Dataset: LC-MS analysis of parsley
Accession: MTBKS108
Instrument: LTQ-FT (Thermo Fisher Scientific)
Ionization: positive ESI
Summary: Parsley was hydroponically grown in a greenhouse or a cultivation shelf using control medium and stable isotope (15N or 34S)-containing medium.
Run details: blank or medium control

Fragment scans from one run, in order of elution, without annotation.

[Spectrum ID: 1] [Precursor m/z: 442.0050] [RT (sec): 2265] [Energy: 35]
204.938[0.44]
328.773[0.37]
335.012[0.26]
336.268[0.35]
337.213[0.19]
342.152[0.24]
367.760[0.50]
368.910[0.42]
370.160[0.22]
378.165[0.19]
396.319[0.34]
398.017[0.16]
399.144[0.22]
400.711[0.48]
414.698[0.17]
424.245[1.00]

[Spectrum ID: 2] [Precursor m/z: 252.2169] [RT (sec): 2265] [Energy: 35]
117.840[0.03]
151.074[0.03]
182.099[0.03]
189.030[0.03]
207.096[1.00]
210.998[0.23]
213.140[0.02]
224.138[0.03]
234.188[0.14]
235.052[0.06]

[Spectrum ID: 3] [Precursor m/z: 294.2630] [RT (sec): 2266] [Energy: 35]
173.103[0.02]
248.981[1.00]
252.892[0.03]
275.974[0.05]
276.945[0.03]

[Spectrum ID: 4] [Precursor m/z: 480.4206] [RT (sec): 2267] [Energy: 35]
204.035[0.25]
223.089[0.33]
268.113[0.27]
312.366[0.27]
353.416[0.16]
365.015[0.30]
379.246[0.38]
381.275[0.18]
393.160[0.28]
396.795[0.30]
406.719[1.00]
408.039[0.12]
439.055[0.31]
441.725[0.21]
444.238[0.46]
459.900[0.15]
462.296[0.68]
462.914[0.37]
465.043[0.51]

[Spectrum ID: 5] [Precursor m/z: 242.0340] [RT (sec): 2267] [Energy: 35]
99.006[0.05]
106.122[0.04]
107.086[0.02]
109.016[0.08]
121.105[0.04]
135.016[0.13]
149.182[0.08]
156.011[0.02]
163.941[0.02]
167.968[0.05]
183.955[0.02]
197.896[0.03]
199.235[0.02]
200.791[1.00]
206.105[0.08]
214.133[0.04]
221.069[0.08]
223.241[0.27]
224.059[0.20]
230.776[0.06]

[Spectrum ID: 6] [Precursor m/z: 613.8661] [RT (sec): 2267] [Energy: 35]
326.980[0.87]
355.227[0.31]
358.197[0.31]
359.042[0.91]
543.704[0.70]
578.168[0.36]
585.104[1.00]
595.994[0.25]

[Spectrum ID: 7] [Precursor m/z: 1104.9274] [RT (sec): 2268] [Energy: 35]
1086.845[0.58]
1090.449[1.00]

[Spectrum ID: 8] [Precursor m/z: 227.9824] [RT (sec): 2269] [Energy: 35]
186.923[1.00]
191.222[0.02]
209.103[0.05]
210.001[0.03]

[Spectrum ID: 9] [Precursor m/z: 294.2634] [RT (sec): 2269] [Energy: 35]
231.285[0.02]
249.104[1.00]
252.954[0.03]
276.085[0.03]
277.083[0.04]

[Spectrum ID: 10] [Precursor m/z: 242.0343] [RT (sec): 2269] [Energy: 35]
80.883[0.04]
87.884[0.08]
95.133[0.11]
97.027[0.09]
98.986[0.05]
104.949[0.03]
109.092[0.10]
120.996[0.03]
123.067[0.19]
134.995[0.03]
135.960[0.03]
149.001[0.22]
151.945[0.04]
152.990[0.05]
176.964[0.03]
185.084[0.03]
186.986[0.06]
193.128[0.03]
196.961[0.09]
198.176[0.07]
199.126[0.05]
200.167[0.14]
201.024[1.00]
214.034[0.06]
222.083[0.07]
223.067[0.41]
224.110[0.57]
225.247[0.07]

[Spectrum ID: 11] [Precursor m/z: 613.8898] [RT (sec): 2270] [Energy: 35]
283.232[0.37]
356.965[0.27]
446.020[1.00]
532.976[0.25]
557.194[0.46]
567.840[0.80]
590.747[0.25]
596.450[0.51]

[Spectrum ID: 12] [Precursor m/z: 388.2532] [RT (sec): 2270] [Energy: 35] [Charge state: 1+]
347.980[0.02]
372.139[1.00]

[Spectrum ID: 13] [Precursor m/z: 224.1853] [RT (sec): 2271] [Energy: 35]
164.992[0.03]
182.921[0.81]
200.825[0.05]
206.010[0.07]
207.010[1.00]
207.945[0.07]

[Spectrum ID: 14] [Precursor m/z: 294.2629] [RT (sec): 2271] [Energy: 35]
231.073[0.03]
249.005[1.00]
252.913[0.03]
276.084[0.04]
276.992[0.02]

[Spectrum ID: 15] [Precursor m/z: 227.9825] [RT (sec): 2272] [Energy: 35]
186.981[1.00]
209.121[0.08]
210.138[0.07]

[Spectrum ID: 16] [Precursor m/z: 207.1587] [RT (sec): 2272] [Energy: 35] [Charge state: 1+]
89.007[0.17]
119.006[0.02]
133.038[0.50]
144.979[0.33]
150.985[1.00]
189.051[0.08]

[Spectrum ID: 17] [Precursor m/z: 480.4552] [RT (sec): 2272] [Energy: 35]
251.264[0.27]
318.216[0.55]
333.268[0.19]
334.331[0.33]
335.124[0.43]
417.388[0.17]
420.958[0.92]
422.961[0.38]
434.922[0.54]
437.155[1.00]
438.773[0.35]
443.872[0.35]
444.865[0.39]
459.935[0.51]
471.889[0.97]

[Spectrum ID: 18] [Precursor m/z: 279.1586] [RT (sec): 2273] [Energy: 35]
94.996[0.03]
148.971[0.33]
166.888[0.08]
204.257[0.12]
204.919[1.00]
221.205[0.06]
232.906[0.02]
235.137[0.03]
243.234[0.03]
251.035[0.02]
261.220[0.13]

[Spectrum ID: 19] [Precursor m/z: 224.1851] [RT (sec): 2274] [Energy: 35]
178.071[0.06]
182.950[0.65]
200.813[0.05]
207.034[1.00]
208.096[0.06]

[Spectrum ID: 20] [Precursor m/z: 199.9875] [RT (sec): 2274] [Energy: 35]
110.921[0.03]
112.090[0.03]
158.898[1.00]
176.886[0.03]
181.082[0.02]
182.034[0.04]

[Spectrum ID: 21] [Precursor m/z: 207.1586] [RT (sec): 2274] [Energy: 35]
88.967[0.21]
132.968[0.54]
145.059[0.34]
148.852[0.02]
151.041[1.00]
161.017[0.03]
163.002[0.03]
179.108[0.03]
189.135[0.10]

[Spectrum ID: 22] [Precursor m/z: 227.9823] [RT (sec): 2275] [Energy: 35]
95.010[0.02]
166.063[0.02]
186.882[1.00]
191.081[0.03]
193.169[0.02]
209.121[0.08]
210.053[0.11]

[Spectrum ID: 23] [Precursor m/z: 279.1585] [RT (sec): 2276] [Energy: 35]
94.979[0.03]
145.173[0.02]
147.055[0.03]
148.844[0.30]
167.136[0.03]
173.152[0.03]
204.859[1.00]
221.200[0.03]
243.085[0.04]
250.846[0.03]
261.052[0.07]
262.070[0.02]

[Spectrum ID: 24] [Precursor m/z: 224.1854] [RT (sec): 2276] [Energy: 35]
182.939[0.64]
200.856[0.04]
206.179[0.06]
207.061[1.00]
208.024[0.07]

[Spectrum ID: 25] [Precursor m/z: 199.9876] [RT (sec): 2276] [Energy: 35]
111.104[0.03]
158.843[1.00]
181.896[0.06]
183.000[0.03]

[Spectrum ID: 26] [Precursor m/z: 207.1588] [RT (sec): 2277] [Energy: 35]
88.904[0.18]
107.035[0.03]
133.003[0.53]
145.021[0.33]
149.061[0.02]
151.075[1.00]
165.971[0.03]
189.147[0.09]

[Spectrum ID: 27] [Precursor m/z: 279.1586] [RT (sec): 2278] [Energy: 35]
134.922[0.03]
149.028[0.37]
167.100[0.11]
204.123[0.16]
204.837[1.00]
221.100[0.03]
222.889[0.03]
261.025[0.09]

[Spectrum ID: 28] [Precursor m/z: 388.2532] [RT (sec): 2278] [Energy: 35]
371.133[1.00]

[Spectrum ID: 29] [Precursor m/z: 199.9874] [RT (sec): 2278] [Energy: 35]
111.060[0.04]
158.841[1.00]
182.106[0.04]

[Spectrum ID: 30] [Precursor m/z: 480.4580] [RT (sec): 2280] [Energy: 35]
257.796[0.41]
259.020[0.38]
286.122[0.29]
352.041[1.00]
376.253[0.32]
388.664[0.38]
407.972[0.19]
434.165[0.25]
435.044[0.31]
439.326[0.31]
440.091[0.50]
444.195[0.50]
462.733[0.53]
471.054[0.60]

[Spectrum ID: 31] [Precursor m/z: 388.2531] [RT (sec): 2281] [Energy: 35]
370.170[0.05]
371.205[1.00]

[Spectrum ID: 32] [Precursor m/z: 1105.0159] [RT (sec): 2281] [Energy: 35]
1018.366[1.00]
1087.958[0.40]

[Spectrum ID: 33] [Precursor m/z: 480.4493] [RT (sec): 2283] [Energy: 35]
237.242[0.27]
318.791[0.33]
363.008[0.15]
364.145[0.26]
379.987[0.22]
399.075[0.20]
407.487[0.10]
420.973[1.00]
445.000[0.20]
462.244[0.52]
463.143[0.42]
464.216[0.38]

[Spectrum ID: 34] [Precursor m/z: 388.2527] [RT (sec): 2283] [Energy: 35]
371.282[1.00]

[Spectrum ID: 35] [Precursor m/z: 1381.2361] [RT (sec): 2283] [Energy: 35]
1364.286[1.00]

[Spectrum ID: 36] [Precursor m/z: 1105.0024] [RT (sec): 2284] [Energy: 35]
1087.422[1.00]

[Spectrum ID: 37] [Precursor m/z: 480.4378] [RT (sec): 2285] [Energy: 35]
179.129[0.26]
366.024[0.08]
421.369[0.28]
424.881[0.31]
433.974[0.26]
435.032[0.06]
438.969[1.00]
444.188[0.22]

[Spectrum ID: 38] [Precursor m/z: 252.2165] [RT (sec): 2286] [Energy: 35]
137.929[0.03]
150.984[0.04]
196.125[0.03]
206.096[0.02]
207.162[1.00]
210.939[0.43]
216.973[0.04]
224.261[0.05]
228.906[0.07]
233.953[0.24]
235.009[0.11]
237.134[0.02]
240.051[0.03]
243.104[0.02]

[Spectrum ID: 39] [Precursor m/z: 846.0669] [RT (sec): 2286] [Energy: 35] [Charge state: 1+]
800.057[0.85]
804.210[0.59]
828.228[1.00]

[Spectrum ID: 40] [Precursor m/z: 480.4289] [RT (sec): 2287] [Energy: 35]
137.074[0.36]
381.308[0.42]
383.076[0.55]
406.900[0.89]
412.067[0.36]
417.229[0.66]
425.127[0.73]
431.033[0.72]
435.674[0.82]
437.182[0.36]
442.385[1.00]
445.012[0.36]
456.776[0.82]
461.987[0.70]
463.193[0.97]
465.135[0.23]

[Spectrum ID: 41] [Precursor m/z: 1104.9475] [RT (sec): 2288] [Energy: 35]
1071.387[1.00]

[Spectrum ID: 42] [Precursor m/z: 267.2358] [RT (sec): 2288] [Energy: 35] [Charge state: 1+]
81.066[0.10]
109.110[0.17]
111.098[0.06]
123.100[0.08]
133.063[0.05]
135.137[0.05]
137.007[0.13]
151.127[0.11]
153.062[0.06]
169.154[0.07]
179.131[0.04]
185.081[0.10]
189.131[0.06]
192.938[0.04]
207.170[0.13]
209.016[0.24]
211.058[0.23]
212.263[0.04]
221.084[0.09]
226.278[0.06]
231.179[0.35]
235.011[0.41]
239.093[0.11]
245.834[0.05]
249.203[1.00]
250.117[0.34]
250.998[0.20]
252.092[0.11]

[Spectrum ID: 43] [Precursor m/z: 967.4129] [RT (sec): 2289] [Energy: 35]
875.512[0.70]
947.798[0.49]
949.415[1.00]
965.683[0.95]

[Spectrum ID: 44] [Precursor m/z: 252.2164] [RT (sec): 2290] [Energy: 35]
125.014[0.02]
150.921[0.04]
174.106[0.02]
178.221[0.02]
207.138[1.00]
211.044[0.24]
216.103[0.06]
216.914[0.05]
225.251[0.02]
234.000[0.18]
235.108[0.09]

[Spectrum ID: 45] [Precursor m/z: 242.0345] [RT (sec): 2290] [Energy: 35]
81.055[0.06]
94.977[0.14]
105.970[0.03]
107.121[0.08]
108.888[0.03]
113.025[0.05]
119.012[0.10]
121.083[0.10]
123.009[0.10]
129.045[0.03]
133.828[0.04]
135.152[0.17]
136.041[0.03]
149.936[0.04]
158.192[0.03]
163.130[0.03]
166.056[0.04]
183.048[0.09]
185.144[0.03]
196.112[0.07]
197.172[0.02]
200.983[1.00]
206.203[0.13]
207.215[0.07]
213.763[0.04]
224.242[0.37]
225.230[0.14]

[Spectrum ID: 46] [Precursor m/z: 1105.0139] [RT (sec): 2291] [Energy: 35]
958.316[1.00]
1086.633[0.68]

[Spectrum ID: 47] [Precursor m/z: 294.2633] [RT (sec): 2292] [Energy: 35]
173.069[0.02]
230.987[0.03]
248.955[1.00]
253.047[0.03]
275.998[0.06]
276.976[0.03]

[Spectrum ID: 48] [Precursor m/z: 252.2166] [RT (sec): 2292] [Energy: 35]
120.041[0.03]
133.037[0.04]
176.117[0.02]
206.132[0.09]
207.136[1.00]
211.006[0.21]
216.186[0.03]
224.066[0.04]
228.956[0.05]
233.999[0.20]
235.019[0.03]

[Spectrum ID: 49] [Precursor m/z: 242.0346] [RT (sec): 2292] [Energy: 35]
80.917[0.06]
95.015[0.11]
96.911[0.03]
109.136[0.14]
113.145[0.03]
128.121[0.03]
135.024[0.13]
144.161[0.05]
149.177[0.04]
158.151[0.03]
164.184[0.06]
172.189[0.06]
180.159[0.03]
185.022[0.09]
186.162[0.08]
187.053[0.04]
199.253[0.04]
201.104[1.00]
209.016[0.03]
214.141[0.13]
223.195[0.74]
224.168[0.53]
224.921[0.03]
226.961[0.05]
240.043[0.03]

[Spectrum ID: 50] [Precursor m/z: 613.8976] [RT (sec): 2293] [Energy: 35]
469.823[0.37]
476.376[0.68]
516.036[0.31]
550.184[1.00]
567.926[0.39]
572.628[0.30]
595.080[0.19]
596.058[0.64]
597.777[0.46]

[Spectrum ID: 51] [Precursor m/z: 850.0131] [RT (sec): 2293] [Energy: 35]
566.266[1.00]
786.047[0.74]
